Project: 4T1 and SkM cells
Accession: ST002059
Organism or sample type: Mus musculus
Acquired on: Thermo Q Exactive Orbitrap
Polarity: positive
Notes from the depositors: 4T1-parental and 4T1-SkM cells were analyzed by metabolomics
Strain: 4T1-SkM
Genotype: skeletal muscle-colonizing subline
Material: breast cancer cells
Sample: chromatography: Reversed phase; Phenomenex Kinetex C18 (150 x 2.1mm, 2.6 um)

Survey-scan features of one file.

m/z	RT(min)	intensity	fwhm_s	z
227.164	1.42	2.4e4	38	-
129.054	1.42	2.3e4	12	-
111.092	1.42	2.0e4	13	-
87.004	1.42	1.7e4	4	-
237.221	1.42	1.6e4	11	-
328.228	1.43	4.9e4	3	-
296.170	1.43	3.2e4	2	-
392.287	1.43	2.0e4	9	-
140.082	1.43	1.9e4	15	-
115.087	1.43	1.9e4	10	-
152.017	1.43	1.3e4	3	-
120.044	1.44	3.1e4	3	-
97.029	1.44	2.6e4	14	-
90.020	1.44	1.6e4	3	-
267.097	1.44	4.6e4	2	-
108.536	1.44	3.0e4	23	-
100.030	1.44	2.2e4	3	-
388.218	1.44	2.0e4	2	-
128.118	1.44	1.7e4	9	-
275.652	1.46	4.0e4	2	-
162.007	1.47	7.2e4	53	-
147.990	1.47	3.3e4	45	-
115.530	1.47	1.7e4	7	-
163.002	1.47	1.6e4	5	-
235.000	1.47	1.4e4	2	-
246.144	1.47	3.7e4	2	-
106.023	1.47	2.1e4	8	-
91.504	1.47	1.7e4	2	-
273.954	1.48	2.2e4	6	-
173.024	1.48	2.0e4	9	-
223.169	1.48	2.0e4	32	-
209.042	1.48	2.0e4	3	-
103.034	1.48	1.7e4	3	-
260.160	1.49	4.1e4	2	-
101.984	1.49	3.6e4	41	-
244.657	1.49	3.1e4	2	-
199.996	1.49	2.9e4	31	-
103.532	1.49	1.9e4	3	-
215.164	1.49	1.9e4	17	-
195.099	1.49	1.9e4	12	-
253.179	1.49	1.7e4	2	-
214.089	1.49	1.4e4	4	-
196.993	1.49	1.4e4	6	-
187.144	1.49	4.8e4	2	-
169.122	1.49	4.4e4	49	-
100.050	1.49	4.2e4	65	-
271.226	1.49	2.9e4	46	-
215.654	1.49	2.6e4	2	-
131.997	1.49	1.9e4	7	-
186.118	1.49	1.9e4	19	-
178.086	1.49	1.8e4	13	-
126.091	1.49	1.8e4	10	-
133.101	1.49	1.8e4	2	-
109.065	1.49	1.6e4	5	-
139.050	1.49	1.4e4	4	-
190.993	1.50	1.1e5	51	-
280.129	1.50	1.1e5	2	-
101.528	1.50	9.2e4	28	-
118.047	1.50	8.0e4	45	-
252.174	1.50	3.8e4	46	-
213.185	1.50	3.1e4	47	-
122.060	1.50	2.9e4	46	-
203.067	1.50	2.8e4	45	-
136.022	1.50	2.3e4	13	-
130.533	1.50	2.2e4	8	-
97.065	1.50	2.1e4	14	-
172.133	1.50	2.1e4	25	-
152.071	1.50	1.9e4	6	-
104.008	1.50	1.7e4	16	-
110.522	1.50	1.5e5	3	-
193.028	1.50	1.7e4	8	-
199.029	1.50	1.7e4	4	-
141.014	1.50	1.6e4	10	-
236.938	1.51	2.6e4	46	-
183.945	1.51	1.9e4	9	-
98.035	1.51	1.7e4	3	-
193.989	1.51	1.6e4	9	-
168.123	1.51	1.3e4	6	-
228.232	1.52	3.4e4	20	-
113.096	1.52	1.6e4	3	-
203.139	1.52	1.0e5	2	-
171.006	1.52	9.0e4	51	-
143.070	1.52	6.2e4	62	-
148.019	1.52	6.1e4	54	-
141.979	1.52	4.9e4	18	-
241.216	1.52	3.6e4	61	-
402.203	1.52	3.1e4	2	-
213.018	1.52	2.9e4	20	-
73.532	1.52	2.0e4	3	-
161.081	1.52	1.9e4	2	-
269.283	1.52	1.8e4	30	-
255.195	1.52	1.8e4	10	-
297.242	1.52	1.8e4	9	-
81.014	1.52	1.8e4	8	-
198.091	1.52	1.3e4	2	-
116.002	1.53	3.9e5	47	-
186.019	1.53	8.2e4	9	-
283.263	1.53	7.2e4	62	-
130.966	1.53	7.0e4	54	-
140.982	1.53	5.7e4	46	-
227.200	1.53	4.3e4	60	-
129.091	1.53	3.4e4	47	-
137.096	1.53	2.8e4	14	-
129.054	1.53	2.4e4	7	-
201.991	1.53	2.3e4	8	-
139.048	1.53	2.2e4	20	-
225.185	1.53	2.1e4	25	-
184.961	1.53	2.1e4	29	-
230.982	1.53	2.0e4	18	-
152.036	1.53	1.8e4	11	-
82.019	1.53	1.7e4	3	-
125.038	1.53	1.7e4	7	-
116.524	1.53	1.5e4	5	-
127.982	1.53	1.5e4	3	-
212.012	1.53	1.4e4	2	-
118.065	1.53	1.4e4	4	-
113.036	1.54	3.9e4	3	-
317.111	1.54	3.6e4	2	-
138.055	1.54	3.2e4	14	-
97.040	1.54	2.8e4	46	-
121.072	1.54	2.5e4	38	-
145.086	1.54	2.4e4	33	-
209.153	1.54	2.3e4	29	-
120.102	1.54	2.0e4	22	-
141.055	1.54	1.8e4	3	-
103.039	1.54	1.7e4	4	-
253.216	1.54	1.5e4	14	-
119.086	1.54	1.5e4	7	-
180.159	1.54	1.2e5	55	-
127.075	1.54	7.1e4	63	-
167.977	1.54	7.0e4	53	-
250.147	1.54	6.2e4	68	-
94.545	1.54	4.6e4	33	-
131.070	1.54	2.9e4	46	-
190.979	1.54	2.6e4	45	-
209.042	1.54	1.9e4	2	-
130.522	1.54	1.8e4	4	-
205.086	1.54	1.8e4	5	-
170.117	1.54	1.7e4	15	-
115.087	1.54	1.7e4	4	-
169.017	1.54	1.3e4	2	-
172.169	1.54	1.3e4	4	-
107.070	1.55	1.5e5	69	-
158.081	1.55	4.8e4	65	-
354.285	1.55	3.6e4	47	-
121.101	1.55	2.2e4	14	-
177.007	1.55	2.0e4	12	-
133.101	1.55	1.9e4	8	-
116.966	1.55	1.7e4	2	-
154.086	1.55	1.4e4	4	-
113.071	1.56	1.1e5	75	-
164.136	1.56	7.9e4	67	-
208.191	1.56	7.8e4	54	-
218.975	1.56	2.2e4	20	-
158.013	1.56	1.8e4	13	-
176.030	1.56	1.6e4	7	-
140.071	1.56	1.5e4	4	-
199.029	1.56	1.4e4	2	-
249.126	1.56	1.5e5	2	-
97.534	1.56	1.5e5	36	-
235.000	1.56	1.8e4	4	-
171.993	1.57	2.4e5	48	-
153.125	1.57	1.0e5	2	-
135.080	1.57	4.1e4	52	-
183.102	1.57	2.9e4	46	-
146.961	1.57	1.9e4	19	-
190.144	1.57	1.9e4	3	-
96.526	1.57	1.6e4	7	-
100.076	1.58	3.8e5	4	1
127.112	1.58	2.7e4	42	-
124.112	1.58	1.9e4	18	-
316.186	1.58	1.5e4	3	-
241.116	1.58	7.3e4	2	-
189.123	1.58	3.5e4	2	-
100.529	1.58	2.3e4	5	-
201.123	1.58	2.2e4	2	-
165.091	1.58	1.6e4	3	-
233.149	1.59	1.1e5	2	-
173.129	1.59	4.1e4	2	-
237.221	1.59	1.3e4	7	-
326.217	1.59	1.2e5	3	-
113.036	1.59	3.9e4	2	-
113.023	1.59	1.9e4	7	-
164.994	1.59	1.6e4	10	-
99.014	1.60	6.3e4	2	-
203.139	1.60	4.5e4	2	-
73.532	1.60	1.6e4	4	-
199.133	1.61	2.9e4	47	-
204.087	1.61	2.5e4	7	-
201.972	1.61	1.6e4	7	-
284.266	1.61	1.5e4	6	-
204.967	1.61	4.5e4	34	-
113.036	1.61	4.0e4	5	-
414.468	1.61	2.8e4	4	-
129.054	1.61	2.5e4	5	-
97.029	1.61	1.9e4	8	-
117.055	1.61	1.8e4	25	-
246.145	1.62	1.5e5	2	-
236.149	1.62	2.5e4	2	-
174.112	1.62	2.2e4	15	-
100.030	1.62	2.0e4	4	-
293.491	1.63	4.3e4	3	-
342.156	1.63	2.7e4	2	-
199.029	1.63	2.4e4	4	-
170.958	1.63	1.8e4	3	-
141.051	1.63	1.8e4	2	-
152.071	1.63	1.8e4	5	-
169.998	1.63	1.5e4	5	-
359.103	1.63	4.2e5	2	1
195.123	1.63	3.9e5	2	1
176.972	1.63	1.6e5	55	-
217.104	1.63	1.3e5	2	-
242.099	1.63	7.5e4	2	-
115.075	1.63	7.2e4	70	-
99.014	1.63	7.1e4	3	-
240.180	1.63	6.5e4	2	-
381.085	1.63	5.7e4	3	-
219.542	1.63	3.2e4	3	-
158.972	1.63	2.9e4	6	-
127.967	1.63	2.3e4	3	-
392.287	1.63	1.8e4	6	-
414.718	1.63	1.8e4	3	-
117.102	1.63	1.5e4	4	-
108.518	1.64	1.3e5	6	-
125.096	1.64	3.6e4	47	-
170.563	1.64	2.7e4	2	-
172.169	1.64	1.5e4	3	-
200.972	1.65	1.9e5	61	-
95.086	1.65	4.7e4	63	-
153.998	1.65	4.0e4	47	-
261.144	1.65	3.2e4	2	-
182.962	1.65	2.0e4	19	-
303.883	1.65	1.4e4	8	-
186.956	1.65	2.9e5	55	-
227.983	1.65	9.0e4	53	-
279.197	1.65	7.6e4	2	-
161.970	1.65	5.8e4	5	-
331.841	1.65	4.5e4	2	-
608.088	1.65	4.4e4	4	-
156.966	1.65	4.3e4	54	-
269.211	1.65	3.5e4	46	-
293.170	1.65	3.3e4	2	-
121.040	1.65	2.5e4	2	-
139.050	1.65	2.5e4	7	-
186.467	1.65	2.5e4	2	-
128.042	1.65	2.3e4	29	-
163.965	1.65	2.2e4	5	-
125.082	1.65	2.0e4	6	-
116.962	1.65	1.8e4	2	-
112.520	1.66	6.6e4	4	-
140.962	1.66	3.5e4	9	-
236.957	1.66	2.9e4	6	-
100.510	1.67	2.7e5	9	-
260.160	1.67	2.3e5	2	-
194.118	1.67	7.6e4	2	-
109.515	1.67	4.9e4	8	-
135.970	1.67	4.6e4	9	-
116.972	1.67	4.3e4	6	-
104.532	1.67	2.1e4	3	-
234.170	1.68	1.3e5	2	-
511.247	1.68	3.8e5	1	-
247.166	1.68	2.3e5	1	-
511.046	1.68	2.3e5	1	-
851.074	1.68	1.7e5	1	-
366.206	1.68	1.3e5	1	-
133.975	1.68	1.1e5	9	-
308.692	1.68	7.9e4	3	-
175.139	1.69	3.7e5	1	-
281.150	1.69	3.7e5	2	-
323.200	1.69	2.9e5	1	-
197.152	1.69	2.7e5	2	-
265.177	1.69	2.1e5	1	-
607.284	1.69	1.7e5	1	-
183.136	1.69	7.4e4	1	-
261.181	1.69	6.7e4	2	-
166.098	1.69	4.8e4	2	-
247.111	1.69	3.6e4	1	-
157.087	1.69	3.0e4	1	-
266.160	1.70	3.4e5	1	-
215.655	1.70	3.0e5	1	-
280.163	1.70	1.1e5	2	-
305.207	1.70	7.0e4	2	-
204.137	1.70	6.5e4	2	-
122.096	1.70	6.2e4	16	-
251.173	1.70	5.5e4	1	-
258.181	1.70	4.8e4	1	-
208.647	1.70	4.3e4	2	-
142.123	1.70	2.2e4	37	-
244.166	1.70	1.2e5	1	-
706.227	1.70	1.1e5	1	-
330.202	1.70	6.7e4	2	-
142.087	1.70	5.5e4	6	-
374.216	1.70	4.6e4	2	-
444.245	1.70	4.1e4	2	-
326.208	1.71	1.7e5	3	-
305.157	1.71	1.2e5	1	-
457.239	1.71	7.3e4	1	-
274.176	1.71	6.6e4	3	-
229.658	1.71	5.8e4	1	-
349.233	1.71	4.0e4	2	-
276.163	1.71	3.7e4	2	-
290.152	1.71	4.1e5	1	-
248.186	1.71	3.2e5	1	-
239.149	1.71	2.7e5	1	-
261.145	1.71	2.5e5	2	-
275.197	1.71	2.4e5	1	-
166.087	1.71	1.1e5	3	-
201.148	1.71	1.0e5	4	-
498.270	1.71	9.7e4	1	3
319.223	1.72	2.6e5	2	-
150.128	1.72	2.0e5	6	-
110.522	1.72	1.8e5	4	-
363.249	1.72	1.2e5	2	-
316.187	1.72	9.2e4	2	-
300.192	1.72	8.1e4	3	-
144.081	1.72	7.7e4	2	-
286.176	1.72	7.6e4	2	-
357.213	1.72	7.2e4	2	-
130.065	1.72	5.6e4	3	-
136.112	1.72	5.3e4	8	-
474.256	1.72	3.0e4	2	-
263.143	1.73	3.7e5	2	-
174.149	1.73	2.5e5	1	-
300.202	1.73	1.8e5	1	-
84.057	1.73	1.6e5	3	-
302.207	1.73	1.1e5	3	-
288.192	1.73	7.6e4	3	-
407.275	1.73	4.6e4	2	-
108.081	1.73	3.8e4	4	-
112.519	1.73	2.5e5	7	-
306.228	1.73	2.1e5	1	-
344.228	1.73	1.8e5	1	-
316.223	1.73	1.4e5	1	-
333.238	1.73	1.3e5	2	-
518.957	1.73	1.1e5	1	-
289.212	1.73	1.1e5	2	-
705.307	1.73	8.9e4	1	-
705.223	1.73	8.9e4	1	-
112.518	1.73	7.5e4	3	-
377.265	1.73	7.3e4	1	-
346.198	1.73	6.1e4	1	-
297.127	1.74	4.0e5	1	-
329.150	1.74	3.7e5	1	1
322.222	1.74	3.5e5	1	-
158.097	1.74	8.9e4	2	-
143.107	1.74	4.6e4	3	-
191.001	1.74	3.8e4	3	-
101.509	1.74	3.0e4	10	-
202.180	1.74	3.4e5	1	-
246.206	1.74	3.0e5	2	-
174.113	1.74	1.7e5	1	-
156.102	1.74	1.3e5	1	-
371.229	1.74	1.3e5	1	-
232.191	1.74	1.3e5	2	-
135.102	1.74	1.1e5	2	-
128.107	1.74	9.8e4	1	-
167.107	1.74	7.7e4	4	-
336.192	1.74	7.4e4	2	-
769.244	1.74	7.1e4	2	-
359.229	1.74	6.3e4	2	-
373.245	1.74	6.0e4	3	-
227.175	1.74	5.8e4	3	-
290.232	1.75	1.5e5	2	-
144.066	1.75	1.3e5	3	-
333.202	1.75	9.7e4	2	-
303.227	1.75	9.3e4	4	-
332.218	1.75	8.2e4	4	-
276.217	1.75	8.0e4	3	-
126.972	1.76	1.8e5	9	-
347.254	1.76	9.2e4	3	-
111.537	1.76	8.3e4	4	-
342.238	1.76	8.2e4	1	-
292.212	1.76	6.9e4	3	-
377.228	1.76	5.9e4	2	-
845.966	1.76	5.3e4	2	-
94.045	1.76	4.0e5	7	-
276.180	1.76	3.1e5	1	-
433.244	1.76	2.0e5	2	-
124.544	1.76	1.1e5	4	-
143.011	1.76	9.2e4	8	-
100.011	1.76	7.0e4	13	-
168.999	1.76	6.8e4	4	-
185.983	1.76	6.4e4	17	-
132.048	1.76	6.4e4	69	-
182.962	1.76	5.6e4	4	-
137.038	1.76	5.2e4	3	-
123.046	1.76	4.6e4	6	-
138.055	1.76	3.8e4	9	-
166.097	1.76	3.7e4	4	-
100.039	1.76	3.2e4	3	-
117.959	1.77	2.2e5	10	-
181.988	1.77	2.0e5	8	-
303.191	1.77	2.0e5	1	-
98.014	1.77	1.9e5	11	-
102.533	1.77	1.8e5	8	-
361.269	1.77	1.5e5	1	-
320.207	1.77	1.5e5	3	-
125.530	1.77	1.4e5	6	-
119.014	1.77	1.3e5	6	-
195.088	1.77	1.1e5	10	-
